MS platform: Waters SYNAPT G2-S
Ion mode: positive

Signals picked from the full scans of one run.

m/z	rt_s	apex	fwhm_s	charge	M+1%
372.316	641	8.8e4	8	1	21
304.301	641	2.8e3	10	-	-
113.957	641	2.6e3	87	-	-
268.262	641	2.6e3	6	-	-
409.289	641	2.2e3	10	-	-
97.962	641	1.6e3	134	-	-
393.314	641	1.4e3	9	-	-
272.294	643	1.2e3	9	-	-
209.187	645	2.3e3	8	1	11
377.172	649	1.1e3	10	-	-
357.283	653	8.1e5	8	1	27
275.200	653	1.5e4	8	1	15
247.168	653	9.4e3	8	1	18
175.143	653	7.8e3	8	1	13
449.229	653	7.6e3	8	-	-
201.160	653	7.3e3	8	1	14
243.209	653	6.8e3	12	-	-
161.127	653	6.6e3	8	-	-
447.229	653	6.0e3	6	-	-
195.134	653	5.3e3	8	-	-
411.204	653	4.9e3	9	-	-
189.159	653	4.2e3	8	-	-
149.127	653	4.1e3	8	1	13
147.111	653	4.0e3	8	1	15
472.246	653	4.0e3	6	-	-
375.294	653	3.8e3	8	-	-
135.111	653	3.7e3	17	-	-
301.217	653	3.6e3	8	-	-
285.204	653	3.5e3	6	-	-
207.135	653	3.4e3	8	-	-
452.232	653	3.4e3	15	-	-
181.118	653	3.2e3	8	-	-
119.079	653	3.2e3	8	-	-
451.226	653	3.1e3	8	-	-
133.095	653	2.9e3	8	-	-
203.176	653	2.9e3	8	-	-
493.263	653	2.7e3	8	-	-
289.216	653	2.6e3	9	-	-
159.111	653	2.6e3	12	1	18
492.253	653	2.3e3	6	-	-
